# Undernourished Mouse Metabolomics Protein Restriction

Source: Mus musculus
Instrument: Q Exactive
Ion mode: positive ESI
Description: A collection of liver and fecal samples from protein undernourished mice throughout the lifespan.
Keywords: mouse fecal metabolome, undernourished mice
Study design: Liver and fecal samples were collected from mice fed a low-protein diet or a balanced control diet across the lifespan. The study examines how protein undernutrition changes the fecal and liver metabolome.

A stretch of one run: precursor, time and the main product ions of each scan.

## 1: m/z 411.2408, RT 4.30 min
-----
Mz 107.0525 rel 1675;
Mz 108.0841 rel 615;
Mz 120.0845 rel 474;
Mz 138.0957 rel 2434;
Mz 162.0963 rel 469;
Mz 168.1072 rel 707;
Mz 180.1075 rel 10000;
Mz 274.1519 rel 1667;
Mz 305.1953 rel 735;
Mz 411.2407 rel 301
-----

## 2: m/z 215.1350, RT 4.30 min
-----
Mz 55.0199 rel 366;
Mz 57.0354 rel 518;
Mz 67.0564 rel 2942;
Mz 69.0721 rel 426;
Mz 74.0988 rel 503;
Mz 79.0566 rel 679;
Mz 81.0724 rel 1653;
Mz 83.0512 rel 435;
Mz 83.0879 rel 410;
Mz 91.0570 rel 2905;
Mz 93.0730 rel 929;
Mz 95.0522 rel 575;
Mz 95.0886 rel 1351;
Mz 105.0732 rel 2456;
Mz 107.0888 rel 2190;
Mz 109.0686 rel 548;
Mz 109.1047 rel 3477;
Mz 119.0894 rel 1077;
Mz 123.0839 rel 659;
Mz 123.1203 rel 602;
Mz 133.1055 rel 10000;
Mz 137.1004 rel 385;
Mz 143.0902 rel 519;
Mz 151.1165 rel 5112;
Mz 161.1015 rel 1793;
Mz 179.1120 rel 1259;
Mz 197.1238 rel 646;
Mz 215.1345 rel 9443
-----

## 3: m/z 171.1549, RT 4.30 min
-----
Mz 55.0562 rel 3828;
Mz 56.0262 rel 305;
Mz 67.0564 rel 866;
Mz 69.0720 rel 1660;
Mz 71.0513 rel 295;
Mz 71.9314 rel 381;
Mz 72.0467 rel 8521;
Mz 79.0568 rel 329;
Mz 81.0724 rel 537;
Mz 83.0522 rel 350;
Mz 83.0881 rel 4812;
Mz 89.0737 rel 8984;
Mz 89.9426 rel 1300;
Mz 93.0728 rel 2218;
Mz 97.1038 rel 357;
Mz 107.0890 rel 2001;
Mz 107.9539 rel 768;
Mz 109.1045 rel 1366;
Mz 111.0478 rel 327;
Mz 111.0839 rel 7056;
Mz 125.1001 rel 5151;
Mz 130.9706 rel 1628;
Mz 148.9817 rel 2296;
Mz 153.0957 rel 1261;
Mz 171.1545 rel 10000
-----

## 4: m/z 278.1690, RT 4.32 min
-----
Mz 55.0562 rel 1333;
Mz 57.0355 rel 988;
Mz 59.0511 rel 671;
Mz 69.0720 rel 1490;
Mz 73.0672 rel 338;
Mz 79.0567 rel 857;
Mz 81.0724 rel 657;
Mz 85.0310 rel 343;
Mz 87.0468 rel 333;
Mz 91.0572 rel 525;
Mz 95.0887 rel 379;
Mz 97.0678 rel 10000;
Mz 97.1043 rel 629;
Mz 99.0471 rel 390;
Mz 101.0628 rel 1236;
Mz 105.0731 rel 428;
Mz 109.0680 rel 667;
Mz 111.0473 rel 627;
Mz 115.0789 rel 7144;
Mz 121.1044 rel 396;
Mz 123.0842 rel 1147;
Mz 125.0636 rel 2805;
Mz 125.0996 rel 637;
Mz 143.0745 rel 1135;
Mz 169.0911 rel 710;
Mz 189.1178 rel 1412;
Mz 215.1342 rel 801;
Mz 243.1325 rel 339
-----

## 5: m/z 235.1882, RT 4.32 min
-----
Mz 58.0671 rel 527;
Mz 86.0991 rel 10000;
Mz 118.0688 rel 1346;
Mz 120.0845 rel 322;
Mz 145.0805 rel 1406;
Mz 147.0962 rel 5525;
Mz 161.1124 rel 1448;
Mz 173.0760 rel 2251;
Mz 189.1082 rel 1952;
Mz 191.0875 rel 9732;
Mz 217.1039 rel 9265;
Mz 235.1876 rel 2362
-----

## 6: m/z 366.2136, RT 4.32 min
-----
Mz 60.0465 rel 2078;
Mz 86.0991 rel 7378;
Mz 87.0581 rel 1711;
Mz 97.0680 rel 320;
Mz 105.0729 rel 321;
Mz 120.0845 rel 2625;
Mz 128.1107 rel 1163;
Mz 166.0915 rel 1404;
Mz 173.1339 rel 10000;
Mz 180.1065 rel 313;
Mz 201.1296 rel 3640;
Mz 207.1196 rel 324
-----

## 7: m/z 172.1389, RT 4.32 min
-----
Mz 55.0563 rel 940;
Mz 59.0512 rel 456;
Mz 67.0564 rel 7539;
Mz 71.9315 rel 306;
Mz 81.0723 rel 981;
Mz 83.0880 rel 861;
Mz 89.9426 rel 836;
Mz 91.0571 rel 369;
Mz 93.0728 rel 417;
Mz 95.0885 rel 976;
Mz 107.9536 rel 465;
Mz 109.1046 rel 10000;
Mz 111.0838 rel 453;
Mz 119.0896 rel 571;
Mz 130.9706 rel 583;
Mz 137.1006 rel 435;
Mz 148.9818 rel 1682;
Mz 155.1115 rel 1407
-----

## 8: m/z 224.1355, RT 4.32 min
-----
Mz 53.0406 rel 207;
Mz 58.0672 rel 1659;
Mz 60.0828 rel 656;
Mz 71.0513 rel 209;
Mz 77.0406 rel 196;
Mz 79.0567 rel 2025;
Mz 91.0571 rel 1671;
Mz 93.0728 rel 6514;
Mz 95.0521 rel 484;
Mz 103.0578 rel 237;
Mz 105.0481 rel 266;
Mz 113.9673 rel 530;
Mz 119.0527 rel 1103;
Mz 121.0686 rel 2446;
Mz 126.0260 rel 295;
Mz 141.9633 rel 281;
Mz 155.9795 rel 403;
Mz 165.0598 rel 4158;
Mz 177.9614 rel 306;
Mz 224.1349 rel 10000
-----

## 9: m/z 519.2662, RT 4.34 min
-----
Mz 107.0524 rel 1262;
Mz 108.0838 rel 576;
Mz 120.0846 rel 629;
Mz 123.0478 rel 1216;
Mz 134.1006 rel 512;
Mz 136.0796 rel 712;
Mz 138.0959 rel 2399;
Mz 150.0960 rel 352;
Mz 154.0911 rel 799;
Mz 162.0962 rel 513;
Mz 169.1384 rel 337;
Mz 200.1135 rel 387;
Mz 254.1245 rel 629;
Mz 260.1377 rel 575;
Mz 272.1366 rel 10000;
Mz 272.1657 rel 694;
Mz 287.1135 rel 834;
Mz 288.1331 rel 718;
Mz 381.1580 rel 384;
Mz 382.1759 rel 2290;
Mz 405.2668 rel 320;
Mz 519.2651 rel 1154
-----

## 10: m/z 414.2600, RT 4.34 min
-----
Mz 55.0562 rel 734;
Mz 70.0674 rel 394;
Mz 83.0882 rel 848;
Mz 107.0525 rel 4709;
Mz 108.0559 rel 1283;
Mz 108.0839 rel 827;
Mz 122.1003 rel 9058;
Mz 123.1038 rel 2350;
Mz 126.0952 rel 658;
Mz 138.0957 rel 705;
Mz 139.0993 rel 662;
Mz 164.1125 rel 1230;
Mz 165.1154 rel 466;
Mz 180.1076 rel 941;
Mz 181.1112 rel 1226;
Mz 182.1236 rel 10000;
Mz 183.1270 rel 3816;
Mz 247.1874 rel 1760;
Mz 248.1910 rel 1467;
Mz 275.1556 rel 404;
Mz 276.1577 rel 450;
Mz 289.2003 rel 409;
Mz 290.2039 rel 308;
Mz 307.2112 rel 4465;
Mz 308.2144 rel 4397;
Mz 414.2598 rel 3269
-----

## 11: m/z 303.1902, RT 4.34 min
-----
Mz 69.0723 rel 2520;
Mz 73.0670 rel 3018;
Mz 81.0724 rel 847;
Mz 93.0728 rel 953;
Mz 95.0884 rel 858;
Mz 97.0679 rel 1241;
Mz 105.0729 rel 1099;
Mz 107.0528 rel 688;
Mz 107.0888 rel 994;
Mz 109.0678 rel 578;
Mz 115.0790 rel 9883;
Mz 119.0893 rel 6689;
Mz 121.1049 rel 1660;
Mz 123.0480 rel 555;
Mz 137.0643 rel 726;
Mz 139.0126 rel 597;
Mz 159.1219 rel 10000;
Mz 161.1376 rel 1337;
Mz 163.1166 rel 1049;
Mz 180.1071 rel 1378;
Mz 185.1376 rel 600;
Mz 189.1325 rel 958;
Mz 203.1496 rel 9048;
Mz 221.1607 rel 2280;
Mz 231.1459 rel 756;
Mz 249.1559 rel 1060;
Mz 257.1363 rel 828;
Mz 267.1671 rel 643
-----

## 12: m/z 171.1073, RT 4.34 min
-----
Mz 55.0563 rel 5224;
Mz 67.0562 rel 349;
Mz 69.0722 rel 2133;
Mz 72.0466 rel 9776;
Mz 81.0725 rel 540;
Mz 83.0516 rel 404;
Mz 83.0881 rel 6350;
Mz 89.0737 rel 10000;
Mz 89.9426 rel 483;
Mz 91.0106 rel 424;
Mz 93.0679 rel 328;
Mz 93.0728 rel 2358;
Mz 107.0888 rel 2088;
Mz 107.9540 rel 389;
Mz 111.0473 rel 423;
Mz 111.0840 rel 8865;
Mz 125.0999 rel 5344;
Mz 130.9706 rel 1028;
Mz 148.9821 rel 966;
Mz 153.0958 rel 1543;
Mz 163.8204 rel 450
-----

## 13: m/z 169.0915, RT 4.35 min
-----
Mz 79.0568 rel 1313;
Mz 81.0724 rel 5776;
Mz 109.0682 rel 10000;
Mz 111.0473 rel 1897;
Mz 123.0843 rel 3728;
Mz 127.0794 rel 732;
Mz 169.0912 rel 610
-----

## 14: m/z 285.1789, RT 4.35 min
-----
Mz 55.0562 rel 525;
Mz 69.0721 rel 3352;
Mz 73.0671 rel 3560;
Mz 81.0723 rel 692;
Mz 91.0571 rel 462;
Mz 93.0728 rel 912;
Mz 95.0885 rel 867;
Mz 97.0677 rel 1696;
Mz 105.0735 rel 1087;
Mz 107.0889 rel 995;
Mz 115.0790 rel 9009;
Mz 119.0893 rel 6353;
Mz 121.1052 rel 1598;
Mz 131.0898 rel 417;
Mz 133.1052 rel 673;
Mz 144.0974 rel 379;
Mz 145.1054 rel 468;
Mz 159.1218 rel 9053;
Mz 161.1378 rel 1852;
Mz 163.1167 rel 1539;
Mz 175.1538 rel 401;
Mz 185.1385 rel 481;
Mz 189.1333 rel 609;
Mz 203.1494 rel 10000;
Mz 221.1603 rel 2422;
Mz 231.1452 rel 1134;
Mz 249.1562 rel 892;
Mz 267.1676 rel 546
-----

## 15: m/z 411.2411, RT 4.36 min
-----
Mz 107.0525 rel 2318;
Mz 108.0841 rel 1018;
Mz 120.0845 rel 552;
Mz 138.0957 rel 4683;
Mz 162.0966 rel 303;
Mz 168.1071 rel 1215;
Mz 180.1075 rel 10000;
Mz 274.1519 rel 3535;
Mz 305.1950 rel 750;
Mz 411.2401 rel 682
-----

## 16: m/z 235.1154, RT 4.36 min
-----
Mz 58.0671 rel 416;
Mz 86.0991 rel 10000;
Mz 95.0522 rel 374;
Mz 141.0592 rel 581;
Mz 147.0962 rel 454;
Mz 189.1086 rel 309;
Mz 191.0877 rel 1182;
Mz 217.1037 rel 1299;
Mz 235.1156 rel 1885
-----

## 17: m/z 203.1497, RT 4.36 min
-----
Mz 69.0721 rel 329;
Mz 91.0572 rel 448;
Mz 105.0735 rel 435;
Mz 117.0736 rel 380;
Mz 119.0893 rel 10000;
Mz 131.0891 rel 436;
Mz 144.0980 rel 996;
Mz 159.1218 rel 9336;
Mz 203.1493 rel 1749
-----

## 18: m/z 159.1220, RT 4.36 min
-----
Mz 55.9364 rel 7920;
Mz 70.9600 rel 274;
Mz 71.9316 rel 544;
Mz 72.9394 rel 2725;
Mz 73.9474 rel 307;
Mz 88.9709 rel 547;
Mz 89.9429 rel 1211;
Mz 90.9505 rel 1730;
Mz 91.0568 rel 360;
Mz 98.0927 rel 253;
Mz 99.0468 rel 307;
Mz 105.0732 rel 798;
Mz 107.9537 rel 1151;
Mz 113.9671 rel 802;
Mz 114.9750 rel 646;
Mz 117.0735 rel 557;
Mz 117.9385 rel 386;
Mz 119.0896 rel 1501;
Mz 125.9650 rel 559;
Mz 128.9549 rel 5015;
Mz 129.0739 rel 1569;
Mz 131.0895 rel 1153;
Mz 135.9495 rel 2053;
Mz 144.0981 rel 3066;
Mz 146.9660 rel 2695;
Mz 153.9607 rel 1433;
Mz 159.1217 rel 10000
-----

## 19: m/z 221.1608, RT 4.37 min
-----
Mz 55.0562 rel 511;
Mz 67.0565 rel 395;
Mz 69.0722 rel 5146;
Mz 71.0516 rel 383;
Mz 73.0671 rel 5420;
Mz 79.0567 rel 373;
Mz 81.0725 rel 594;
Mz 91.0572 rel 387;
Mz 93.0728 rel 1037;
Mz 95.0884 rel 338;
Mz 97.0678 rel 1301;
Mz 105.0731 rel 1415;
Mz 107.0888 rel 772;
Mz 114.0230 rel 301;
Mz 115.0790 rel 4607;
Mz 119.0894 rel 9644;
Mz 121.1052 rel 690;
Mz 129.0736 rel 436;
Mz 131.0898 rel 678;
Mz 133.1053 rel 879;
Mz 144.0981 rel 1107;
Mz 159.1220 rel 10000;
Mz 161.1378 rel 2949;
Mz 175.1535 rel 600;
Mz 203.1496 rel 2152;
Mz 207.1243 rel 305;
Mz 221.1597 rel 646
-----

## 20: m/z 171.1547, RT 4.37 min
-----
Mz 55.0562 rel 5166;
Mz 69.0721 rel 2837;
Mz 72.0466 rel 10000;
Mz 83.0881 rel 5791;
Mz 89.0738 rel 8008;
Mz 89.9427 rel 1943;
Mz 91.0570 rel 646;
Mz 93.0729 rel 2917;
Mz 94.0763 rel 457;
Mz 107.0889 rel 2213;
Mz 107.9537 rel 817;
Mz 111.0840 rel 8726;
Mz 112.8501 rel 438;
Mz 125.1001 rel 6309;
Mz 130.9705 rel 1726;
Mz 133.1675 rel 330;
Mz 148.9819 rel 2278;
Mz 153.0962 rel 1840;
Mz 171.1545 rel 9165
-----

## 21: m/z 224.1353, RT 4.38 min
-----
Mz 58.0672 rel 1458;
Mz 60.0829 rel 1169;
Mz 71.0514 rel 1082;
Mz 79.0567 rel 2323;
Mz 91.0572 rel 1964;
Mz 93.0728 rel 6968;
Mz 95.0523 rel 375;
Mz 97.9721 rel 211;
Mz 99.0471 rel 572;
Mz 105.0482 rel 289;
Mz 113.9673 rel 533;
Mz 119.0527 rel 771;
Mz 121.0686 rel 2812;
Mz 126.0261 rel 1812;
Mz 141.9630 rel 240;
Mz 155.9796 rel 408;
Mz 159.9749 rel 278;
Mz 165.0599 rel 4492;
Mz 177.9619 rel 258;
Mz 200.9786 rel 372;
Mz 206.0539 rel 257;
Mz 224.1351 rel 10000
-----

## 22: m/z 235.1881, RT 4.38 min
-----
Mz 55.0199 rel 1346;
Mz 67.0564 rel 889;
Mz 86.0991 rel 10000;
Mz 95.0521 rel 2244;
Mz 107.0525 rel 1144;
Mz 123.0480 rel 1246;
Mz 129.0587 rel 776;
Mz 141.0590 rel 4036;
Mz 235.1881 rel 1843
-----

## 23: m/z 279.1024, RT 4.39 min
-----
Mz 57.0719 rel 340;
Mz 83.9411 rel 193;
Mz 97.0677 rel 394;
Mz 105.0734 rel 278;
Mz 115.0784 rel 356;
Mz 120.0842 rel 289;
Mz 121.0322 rel 229;
Mz 149.0280 rel 6362;
Mz 171.0402 rel 230;
Mz 173.0568 rel 632;
Mz 201.0529 rel 3276;
Mz 219.0638 rel 4094;
Mz 279.1019 rel 10000
-----

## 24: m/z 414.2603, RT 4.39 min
-----
Mz 55.0561 rel 597;
Mz 79.0566 rel 547;
Mz 83.0881 rel 810;
Mz 107.0525 rel 3711;
Mz 108.0557 rel 876;
Mz 108.0843 rel 511;
Mz 120.0847 rel 663;
Mz 122.1003 rel 8271;
Mz 123.1035 rel 2642;
Mz 126.0954 rel 671;
Mz 138.0958 rel 543;
Mz 139.0988 rel 490;
Mz 164.1121 rel 1183;
Mz 165.1155 rel 345;
Mz 180.1075 rel 1665;
Mz 181.1112 rel 2098;
Mz 182.1237 rel 10000;
Mz 183.1271 rel 4241;
Mz 247.1882 rel 1473;
Mz 248.1912 rel 1136;
Mz 276.1593 rel 301;
Mz 288.1688 rel 389;
Mz 289.2002 rel 316;
Mz 307.2109 rel 4587;
Mz 308.2145 rel 5547;
Mz 414.2583 rel 1523
-----

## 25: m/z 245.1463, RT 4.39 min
-----
Mz 54.9431 rel 549;
Mz 55.0198 rel 1209;
Mz 55.0562 rel 6899;
Mz 57.0355 rel 2181;
Mz 67.0565 rel 1638;
Mz 69.0359 rel 878;
Mz 69.0722 rel 1251;
Mz 70.0673 rel 677;
Mz 73.0676 rel 584;
Mz 79.0568 rel 1299;
Mz 81.0723 rel 1780;
Mz 83.0881 rel 3291;
Mz 86.0993 rel 965;
Mz 93.0728 rel 1171;
Mz 97.1042 rel 10000;
Mz 107.0889 rel 2300;
Mz 125.1000 rel 7373;
Mz 135.0851 rel 1056;
Mz 135.1794 rel 629;
Mz 145.1060 rel 733;
Mz 171.1067 rel 1217;
Mz 189.1180 rel 5645;
Mz 202.8327 rel 574;
Mz 227.1353 rel 3379;
Mz 245.1457 rel 7427
-----

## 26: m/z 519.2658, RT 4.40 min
-----
Mz 86.0991 rel 314;
Mz 94.0681 rel 442;
Mz 107.0526 rel 1488;
Mz 120.0845 rel 522;
Mz 123.0477 rel 1698;
Mz 136.0801 rel 1516;
Mz 138.0957 rel 2327;
Mz 154.0911 rel 1332;
Mz 200.1133 rel 394;
Mz 212.1134 rel 601;
Mz 226.1298 rel 311;
Mz 254.1253 rel 789;
Mz 260.1349 rel 651;
Mz 272.1363 rel 10000;
Mz 288.1316 rel 407;
Mz 366.1808 rel 720;
Mz 382.1755 rel 2324;
Mz 519.2642 rel 1351
-----

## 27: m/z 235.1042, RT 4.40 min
-----
Mz 55.0198 rel 2800;
Mz 55.0562 rel 374;
Mz 67.0564 rel 1764;
Mz 86.0991 rel 10000;
Mz 95.0521 rel 4497;
Mz 97.0313 rel 301;
Mz 107.0525 rel 2424;
Mz 123.0479 rel 2561;
Mz 129.0587 rel 1805;
Mz 141.0590 rel 8452;
Mz 159.0705 rel 629;
Mz 235.1036 rel 3625
-----

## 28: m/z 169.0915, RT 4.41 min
-----
Mz 69.0356 rel 447;
Mz 79.0567 rel 1283;
Mz 81.0725 rel 4941;
Mz 83.0879 rel 442;
Mz 95.0885 rel 316;
Mz 99.0554 rel 311;
Mz 109.0683 rel 10000;
Mz 109.1046 rel 411;
Mz 111.0474 rel 1669;
Mz 111.0837 rel 645;
Mz 123.0844 rel 4233;
Mz 127.0792 rel 927;
Mz 141.1430 rel 590;
Mz 150.8401 rel 321;
Mz 151.0798 rel 437;
Mz 169.0906 rel 863
-----

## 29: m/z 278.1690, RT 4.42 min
-----
Mz 55.0563 rel 1710;
Mz 57.0354 rel 523;
Mz 67.0564 rel 1033;
Mz 69.0721 rel 833;
Mz 71.0150 rel 1974;
Mz 79.0568 rel 972;
Mz 81.0724 rel 1069;
Mz 83.0881 rel 968;
Mz 97.0678 rel 3081;
Mz 97.1043 rel 1826;
Mz 105.0730 rel 535;
Mz 107.0890 rel 768;
Mz 109.1046 rel 1299;
Mz 115.0790 rel 2410;
Mz 125.0635 rel 598;
Mz 125.1001 rel 2546;
Mz 127.1155 rel 1172;
Mz 133.1053 rel 1273;
Mz 151.1167 rel 749;
Mz 153.0957 rel 1381;
Mz 161.1010 rel 540;
Mz 171.1068 rel 598;
Mz 179.1121 rel 729;
Mz 189.1180 rel 1035;
Mz 197.1236 rel 7769;
Mz 215.1344 rel 10000;
Mz 225.1189 rel 1924;
Mz 243.1300 rel 1349
-----

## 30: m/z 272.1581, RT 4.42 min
-----
Mz 81.0723 rel 667;
Mz 109.0681 rel 1238;
Mz 111.0475 rel 10000;
Mz 121.1051 rel 1087;
Mz 123.0841 rel 433;
Mz 123.1207 rel 809;
Mz 139.1160 rel 1285;
Mz 167.1117 rel 5054;
Mz 173.1024 rel 487;
Mz 177.0977 rel 475;
Mz 191.1122 rel 693;
Mz 201.0972 rel 460;
Mz 209.1239 rel 1821;
Mz 219.1085 rel 1356;
Mz 237.1192 rel 1464;
Mz 255.1307 rel 4753
-----
